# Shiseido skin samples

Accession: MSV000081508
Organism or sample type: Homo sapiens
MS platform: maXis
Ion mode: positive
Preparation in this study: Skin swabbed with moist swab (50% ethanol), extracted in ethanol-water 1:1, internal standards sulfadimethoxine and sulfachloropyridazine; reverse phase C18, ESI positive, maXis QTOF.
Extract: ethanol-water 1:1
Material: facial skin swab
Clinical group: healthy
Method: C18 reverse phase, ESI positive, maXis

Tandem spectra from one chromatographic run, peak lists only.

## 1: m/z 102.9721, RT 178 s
VS [>50%] at m/z 84.960.
S [15-50%] at m/z 88.024, 102.972.
M [4-15%] at m/z 79.025, 97.108.
W [<4%] at m/z 97.028.

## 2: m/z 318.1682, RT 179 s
VS [>50%] at m/z 157.088, 184.938, 232.926, 241.948, 262.879, 308.911.
S [15-50%] at m/z 177.114, 232.895, 237.879, 278.967.

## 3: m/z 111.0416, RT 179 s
VS [>50%] at m/z 88.023, 97.028, 99.015, 100.035.
M [4-15%] at m/z 92.863.

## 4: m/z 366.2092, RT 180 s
VS [>50%] at m/z 89.059, 133.087.
S [15-50%] at m/z 207.122, 248.115, 267.116, 289.680, 308.933, 341.871, 349.985, 364.223.

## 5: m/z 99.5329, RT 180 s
VS [>50%] at m/z 88.025, 90.525, 99.532.
S [15-50%] at m/z 79.020, 81.517.

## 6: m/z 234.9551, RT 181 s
VS [>50%] at m/z 198.929, 234.951.
S [15-50%] at m/z 107.026, 199.939, 207.056, 211.956, 218.083, 219.017, 219.059, 225.062.

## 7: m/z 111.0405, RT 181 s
VS [>50%] at m/z 88.023, 97.029.
S [15-50%] at m/z 79.021, 87.004, 96.016, 99.015, 100.034, 109.036.
M [4-15%] at m/z 97.906, 100.894.

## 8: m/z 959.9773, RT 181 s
VS [>50%] at m/z 959.968.
S [15-50%] at m/z 759.337, 826.754.
M [4-15%] at m/z 341.176, 353.056, 424.469, 712.625, 779.500, 787.662, 865.399.

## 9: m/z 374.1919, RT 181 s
VS [>50%] at m/z 253.834, 277.131, 329.872, 345.188, 348.680, 350.153, 351.958, 354.900, 358.862, 374.192.

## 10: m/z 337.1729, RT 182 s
VS [>50%] at m/z 337.170.
M [4-15%] at m/z 133.086, 189.044, 196.088, 207.053, 233.068, 251.078, 293.144, 297.100, 315.157.

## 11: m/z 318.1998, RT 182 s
VS [>50%] at m/z 89.059, 133.086, 177.113, 240.083, 297.098.
S [15-50%] at m/z 102.069, 167.070, 195.129, 221.138, 222.074.

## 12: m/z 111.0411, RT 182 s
VS [>50%] at m/z 88.023, 97.029.
S [15-50%] at m/z 74.976, 79.021, 87.006, 100.031, 108.956.
W [<4%] at m/z 90.876.

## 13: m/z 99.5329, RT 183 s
VS [>50%] at m/z 88.023.
M [4-15%] at m/z 80.991, 81.035, 91.027, 97.026.
W [<4%] at m/z 86.998.

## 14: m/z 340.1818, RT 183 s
VS [>50%] at m/z 340.181.
S [15-50%] at m/z 338.680.
M [4-15%] at m/z 158.119, 267.936, 274.898, 281.815, 308.177, 311.076, 329.982, 330.898.

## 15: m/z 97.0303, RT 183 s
VS [>50%] at m/z 78.995.
S [15-50%] at m/z 79.032.

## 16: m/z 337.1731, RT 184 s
VS [>50%] at m/z 337.169.
S [15-50%] at m/z 166.085, 217.102, 235.119, 239.073, 240.081, 272.859, 279.064, 306.899, 307.896.

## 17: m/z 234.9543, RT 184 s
VS [>50%] at m/z 234.951.
S [15-50%] at m/z 188.981, 198.932, 217.121.
M [4-15%] at m/z 112.989, 181.037, 198.907, 205.041, 207.054, 216.939.

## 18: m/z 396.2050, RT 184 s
VS [>50%] at m/z 396.203.
S [15-50%] at m/z 299.904, 330.163.
M [4-15%] at m/z 133.091, 167.068, 298.045, 331.964, 341.127, 349.183, 374.181.

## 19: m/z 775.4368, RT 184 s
VS [>50%] at m/z 775.428.
M [4-15%] at m/z 473.943.
W [<4%] at m/z 151.036, 435.224, 446.818, 548.719, 634.675, 666.705, 713.465, 773.738.

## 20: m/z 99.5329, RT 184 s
VS [>50%] at m/z 79.018, 88.025.
S [15-50%] at m/z 97.011, 97.028.

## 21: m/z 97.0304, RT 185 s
VS [>50%] at m/z 88.024.

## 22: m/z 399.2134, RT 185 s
VS [>50%] at m/z 378.171, 383.151, 399.208.
S [15-50%] at m/z 89.066, 173.055, 203.110, 209.056, 253.868, 389.126, 389.823.

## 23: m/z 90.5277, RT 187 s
VS [>50%] at m/z 79.020, 88.024, 90.531.

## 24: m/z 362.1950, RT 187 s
VS [>50%] at m/z 89.062, 197.083, 245.068, 259.916, 283.843, 296.869, 309.855, 342.907, 346.107, 351.394.

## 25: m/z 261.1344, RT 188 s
VS [>50%] at m/z 261.131.
M [4-15%] at m/z 202.950, 249.087.
W [<4%] at m/z 180.047, 216.055, 227.063, 242.009, 242.083, 245.068, 248.935.

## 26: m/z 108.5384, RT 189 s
VS [>50%] at m/z 96.008, 98.513, 108.535.

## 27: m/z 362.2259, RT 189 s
VS [>50%] at m/z 133.087.
S [15-50%] at m/z 89.061, 177.113.
M [4-15%] at m/z 87.043, 107.070, 134.090, 199.127, 221.144, 283.173, 337.899.

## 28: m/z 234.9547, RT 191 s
VS [>50%] at m/z 234.952.
S [15-50%] at m/z 198.932.
M [4-15%] at m/z 191.960, 207.052, 209.037, 211.935, 216.941, 227.059, 233.133.
W [<4%] at m/z 225.071.

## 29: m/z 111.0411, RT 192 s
VS [>50%] at m/z 88.024, 97.032.
S [15-50%] at m/z 74.976, 79.017, 87.005, 99.016, 100.033.
W [<4%] at m/z 99.993.

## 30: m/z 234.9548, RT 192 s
VS [>50%] at m/z 234.956.
S [15-50%] at m/z 198.930, 200.949, 216.947.
M [4-15%] at m/z 189.084, 207.054, 221.927, 231.940.
W [<4%] at m/z 115.002.

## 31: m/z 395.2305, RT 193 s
VS [>50%] at m/z 89.060, 133.087, 177.112.
S [15-50%] at m/z 166.090, 188.103, 210.116, 221.140.
M [4-15%] at m/z 144.075, 239.146, 283.176.

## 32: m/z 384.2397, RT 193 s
VS [>50%] at m/z 89.062, 133.086.
S [15-50%] at m/z 177.112, 199.125, 221.138.
M [4-15%] at m/z 107.072, 131.071, 239.149, 309.199, 327.201.

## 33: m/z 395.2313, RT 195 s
VS [>50%] at m/z 89.061, 133.086, 177.113.
S [15-50%] at m/z 117.091, 137.061, 330.050, 332.076, 347.175, 358.898, 376.878.

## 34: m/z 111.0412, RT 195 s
VS [>50%] at m/z 88.026, 97.027.
S [15-50%] at m/z 87.005, 100.034.
W [<4%] at m/z 90.955.

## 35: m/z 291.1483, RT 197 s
VS [>50%] at m/z 196.089, 218.098, 240.107.
S [15-50%] at m/z 163.030, 189.043, 226.005, 230.945, 233.067, 277.098, 289.173.

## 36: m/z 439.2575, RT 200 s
VS [>50%] at m/z 89.083, 133.122.
S [15-50%] at m/z 166.135, 177.160, 188.153, 210.171, 221.197, 283.249.
M [4-15%] at m/z 232.184, 254.205.

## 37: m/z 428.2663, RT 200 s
VS [>50%] at m/z 133.122, 177.158.
S [15-50%] at m/z 87.067, 89.084.
M [4-15%] at m/z 134.124, 221.201, 283.246, 356.651, 363.046, 421.149.

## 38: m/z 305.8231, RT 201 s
VS [>50%] at m/z 133.103, 175.127, 196.136, 234.138, 251.140, 262.193, 287.007.
S [15-50%] at m/z 189.095, 196.157, 268.002.

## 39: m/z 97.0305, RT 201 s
VS [>50%] at m/z 97.033.
S [15-50%] at m/z 79.025.

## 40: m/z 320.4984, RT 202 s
VS [>50%] at m/z 189.091, 218.157, 240.176, 251.150, 277.171.
S [15-50%] at m/z 196.139, 207.108, 233.135, 234.137, 262.196.

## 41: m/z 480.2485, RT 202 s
VS [>50%] at m/z 175.106, 177.161, 266.173, 280.089, 375.912, 392.928, 464.994, 467.195, 477.360, 477.857.

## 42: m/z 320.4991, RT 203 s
VS [>50%] at m/z 196.091, 232.931, 233.070, 262.125, 277.098.
S [15-50%] at m/z 187.900, 240.107, 251.080, 254.874, 263.914.

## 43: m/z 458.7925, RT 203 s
VS [>50%] at m/z 133.088.
S [15-50%] at m/z 89.062, 177.111, 210.118.
M [4-15%] at m/z 221.135, 231.134, 239.148, 309.193, 374.066, 389.876.

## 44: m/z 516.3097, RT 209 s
VS [>50%] at m/z 89.061, 133.086, 177.113.
S [15-50%] at m/z 199.126, 221.140, 243.152.
M [4-15%] at m/z 87.046, 134.091, 155.100, 178.117.

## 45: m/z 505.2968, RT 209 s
VS [>50%] at m/z 89.061, 133.088, 144.079, 177.111, 188.103, 311.875.
S [15-50%] at m/z 221.133, 498.482, 498.517, 505.298.

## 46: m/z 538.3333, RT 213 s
VS [>50%] at m/z 133.090, 177.113.
S [15-50%] at m/z 80.055, 89.060, 131.074, 168.107, 221.139, 265.173, 393.828, 435.839.

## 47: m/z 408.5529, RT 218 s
VS [>50%] at m/z 89.061, 133.087, 177.113.
S [15-50%] at m/z 155.100, 221.138, 283.179.
M [4-15%] at m/z 124.083, 144.077, 178.116, 239.147.

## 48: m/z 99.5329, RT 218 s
VS [>50%] at m/z 88.024.
S [15-50%] at m/z 79.023, 97.028.
M [4-15%] at m/z 91.025.

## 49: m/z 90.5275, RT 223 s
VS [>50%] at m/z 88.024.
S [15-50%] at m/z 79.018, 90.525.

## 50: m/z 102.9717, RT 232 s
VS [>50%] at m/z 84.962.
S [15-50%] at m/z 79.020, 88.024, 102.970.
M [4-15%] at m/z 94.993.

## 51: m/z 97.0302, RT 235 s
VS [>50%] at m/z 87.002.

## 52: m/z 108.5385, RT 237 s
VS [>50%] at m/z 88.022, 98.513, 99.533.
S [15-50%] at m/z 87.004, 89.963, 97.515.

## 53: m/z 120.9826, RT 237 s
VS [>50%] at m/z 84.960.
S [15-50%] at m/z 102.971, 120.981.
M [4-15%] at m/z 84.982.

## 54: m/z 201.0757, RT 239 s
VS [>50%] at m/z 201.073.
M [4-15%] at m/z 160.974, 164.928, 176.979, 182.980, 183.981.
W [<4%] at m/z 181.981, 186.082.

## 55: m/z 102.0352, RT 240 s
VS [>50%] at m/z 84.960, 88.024.
S [15-50%] at m/z 80.017, 97.027.

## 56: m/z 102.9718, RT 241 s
VS [>50%] at m/z 102.971.
S [15-50%] at m/z 84.959.
M [4-15%] at m/z 79.018.
W [<4%] at m/z 86.601.

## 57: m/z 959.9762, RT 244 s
VS [>50%] at m/z 959.966.
M [4-15%] at m/z 167.073, 280.151, 416.168, 697.609, 726.216, 745.989, 783.775, 826.633, 852.640.

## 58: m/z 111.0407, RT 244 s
VS [>50%] at m/z 91.026, 97.029.
S [15-50%] at m/z 74.976, 79.018, 88.025, 99.011, 109.022, 109.040.

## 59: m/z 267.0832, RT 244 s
VS [>50%] at m/z 223.048, 230.927, 241.937, 245.073.
S [15-50%] at m/z 194.196, 194.914, 234.925, 245.088, 246.087, 250.947.

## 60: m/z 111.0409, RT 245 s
VS [>50%] at m/z 81.524, 98.513.
S [15-50%] at m/z 90.525, 97.534, 99.532, 100.036.

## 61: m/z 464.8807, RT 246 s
VS [>50%] at m/z 103.075, 147.105, 368.890, 428.854, 446.861.
S [15-50%] at m/z 133.088, 374.818, 412.845, 447.866, 463.271.

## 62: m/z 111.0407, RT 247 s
VS [>50%] at m/z 88.025, 91.029, 100.032.
S [15-50%] at m/z 90.947, 97.030.
M [4-15%] at m/z 109.029.

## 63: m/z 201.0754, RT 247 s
VS [>50%] at m/z 201.075.
M [4-15%] at m/z 184.964, 189.079, 191.945, 193.966.

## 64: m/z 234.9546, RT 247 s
VS [>50%] at m/z 234.952.
S [15-50%] at m/z 130.039, 198.938, 202.964, 216.971, 217.040, 223.949.
M [4-15%] at m/z 207.054, 219.072.

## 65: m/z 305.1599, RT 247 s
VS [>50%] at m/z 305.158.
M [4-15%] at m/z 186.059, 207.056, 240.906, 252.867, 259.102, 280.947, 291.982.
W [<4%] at m/z 195.996.

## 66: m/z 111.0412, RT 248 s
VS [>50%] at m/z 79.019, 88.025.
S [15-50%] at m/z 82.023, 87.006, 90.073, 91.025, 96.012, 99.015, 99.078, 99.990.

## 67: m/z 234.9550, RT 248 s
VS [>50%] at m/z 95.086, 136.074, 193.001, 193.947, 198.930, 200.202, 203.951, 211.963, 216.947, 226.942.

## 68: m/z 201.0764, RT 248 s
VS [>50%] at m/z 201.073.
M [4-15%] at m/z 84.963, 159.988, 164.923, 172.967, 175.937, 182.941, 184.004, 193.023, 193.947.

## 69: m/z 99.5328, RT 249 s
VS [>50%] at m/z 88.023, 97.029.
S [15-50%] at m/z 79.020.
M [4-15%] at m/z 81.012, 87.994.

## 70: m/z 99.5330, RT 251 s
VS [>50%] at m/z 88.023.
S [15-50%] at m/z 79.019, 97.029.
M [4-15%] at m/z 90.947, 91.027.

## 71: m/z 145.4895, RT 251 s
VS [>50%] at m/z 88.954, 133.979, 142.986.
S [15-50%] at m/z 83.086, 97.961, 115.970, 120.983, 121.974, 125.971, 128.018.

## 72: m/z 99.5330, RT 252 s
VS [>50%] at m/z 88.024, 97.029.
S [15-50%] at m/z 79.018.
M [4-15%] at m/z 96.006.

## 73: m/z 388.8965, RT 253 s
VS [>50%] at m/z 388.897.
S [15-50%] at m/z 324.843, 328.925, 334.861, 350.874, 352.870, 368.871, 371.876, 386.906, 387.268.

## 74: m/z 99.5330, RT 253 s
VS [>50%] at m/z 88.024, 97.030.
S [15-50%] at m/z 79.019, 97.011.
M [4-15%] at m/z 80.993, 88.949.

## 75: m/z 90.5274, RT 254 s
VS [>50%] at m/z 79.519, 88.024.

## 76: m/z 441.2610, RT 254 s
VS [>50%] at m/z 89.054, 103.074, 202.953, 376.452, 409.878, 434.838, 438.247, 439.252.
S [15-50%] at m/z 145.102, 406.184.

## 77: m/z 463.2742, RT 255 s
VS [>50%] at m/z 463.271.
S [15-50%] at m/z 103.077, 446.862, 460.261.
M [4-15%] at m/z 133.086, 314.856, 409.845, 428.856, 460.776, 461.264.

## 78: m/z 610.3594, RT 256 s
VS [>50%] at m/z 610.352.
S [15-50%] at m/z 117.093.
M [4-15%] at m/z 103.078, 133.086, 423.758, 474.311, 567.511, 588.765, 607.877, 608.337.

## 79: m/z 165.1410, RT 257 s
VS [>50%] at m/z 111.117.
S [15-50%] at m/z 82.064, 107.962, 112.118, 130.968, 135.031, 137.105, 138.128.
M [4-15%] at m/z 97.955, 120.078.

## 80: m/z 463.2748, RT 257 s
VS [>50%] at m/z 368.887, 428.853, 446.860, 461.309.
S [15-50%] at m/z 207.053, 245.870, 350.879, 374.823, 410.844, 447.872.

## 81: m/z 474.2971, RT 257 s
VS [>50%] at m/z 103.077, 333.815.
S [15-50%] at m/z 147.103, 237.148, 301.096, 303.843, 312.923, 331.912, 379.814, 384.982.

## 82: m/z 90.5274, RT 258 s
VS [>50%] at m/z 88.024.
S [15-50%] at m/z 79.017, 79.519, 82.541, 88.530.
M [4-15%] at m/z 79.200.

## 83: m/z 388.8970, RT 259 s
VS [>50%] at m/z 350.881, 388.895.
S [15-50%] at m/z 292.897, 316.848, 334.859, 336.873, 340.877, 368.884, 372.901, 386.895.

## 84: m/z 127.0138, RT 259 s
VS [>50%] at m/z 95.034, 110.058, 117.044, 119.008.

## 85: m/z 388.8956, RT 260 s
VS [>50%] at m/z 388.892.
S [15-50%] at m/z 133.084, 292.908, 314.855, 334.859, 350.871, 352.868, 368.880, 372.907, 387.236.

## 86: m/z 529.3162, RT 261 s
VS [>50%] at m/z 529.310.
S [15-50%] at m/z 133.085.
M [4-15%] at m/z 103.079, 117.090, 147.104, 177.115, 217.134, 297.191, 377.176, 426.836.

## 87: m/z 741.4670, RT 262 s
VS [>50%] at m/z 741.462.
W [<4%] at m/z 89.058, 129.089, 498.817, 581.809, 636.264, 656.710, 661.033, 739.448, 739.962.

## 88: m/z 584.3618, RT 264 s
VS [>50%] at m/z 89.058, 103.076, 117.091, 133.084, 147.105.
S [15-50%] at m/z 133.102, 177.111, 191.133, 415.797, 582.323.

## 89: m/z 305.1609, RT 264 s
VS [>50%] at m/z 305.158.
M [4-15%] at m/z 199.106, 204.095, 209.065, 216.018, 251.079, 257.891, 261.881, 267.956, 299.126.

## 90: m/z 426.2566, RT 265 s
VS [>50%] at m/z 426.251.
S [15-50%] at m/z 89.061, 133.088, 251.914, 291.114, 309.060, 321.117, 409.080, 424.246.
M [4-15%] at m/z 107.070.

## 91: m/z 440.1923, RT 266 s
VS [>50%] at m/z 440.190.
S [15-50%] at m/z 431.183.
M [4-15%] at m/z 214.989, 232.997, 275.010, 293.018, 367.020, 409.032, 431.693, 432.184.

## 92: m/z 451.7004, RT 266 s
VS [>50%] at m/z 440.191, 440.689, 448.774.
S [15-50%] at m/z 186.994, 214.984, 311.031, 367.021, 431.185, 442.189, 449.266.

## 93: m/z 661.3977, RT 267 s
VS [>50%] at m/z 103.077, 117.091, 133.091, 658.371.
S [15-50%] at m/z 354.335, 489.308, 521.800, 527.797, 616.597, 652.353.

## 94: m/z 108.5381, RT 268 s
VS [>50%] at m/z 98.513, 99.532, 108.536.
S [15-50%] at m/z 87.004, 90.529, 97.517, 99.441.
W [<4%] at m/z 98.627.

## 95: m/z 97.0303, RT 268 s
VS [>50%] at m/z 97.007.
S [15-50%] at m/z 96.025.

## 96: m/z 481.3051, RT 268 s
VS [>50%] at m/z 89.061, 103.075, 177.113.
S [15-50%] at m/z 117.089, 147.101, 310.911, 408.836, 428.843, 464.882, 477.255.

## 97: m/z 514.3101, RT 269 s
VS [>50%] at m/z 514.304.
M [4-15%] at m/z 103.076, 133.087, 151.088, 177.111, 511.289, 511.803.
W [<4%] at m/z 147.102, 161.115, 512.298.

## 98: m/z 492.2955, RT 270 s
VS [>50%] at m/z 492.289.
S [15-50%] at m/z 103.075.
M [4-15%] at m/z 89.064, 117.092, 133.090, 214.922, 387.873, 465.844, 489.276, 489.782.

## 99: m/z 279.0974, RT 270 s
VS [>50%] at m/z 201.046, 219.056.
S [15-50%] at m/z 202.047, 220.057, 224.896, 269.919, 277.141.
M [4-15%] at m/z 212.919, 248.906, 264.911.

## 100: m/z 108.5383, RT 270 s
VS [>50%] at m/z 78.000, 88.021, 99.013, 100.035.
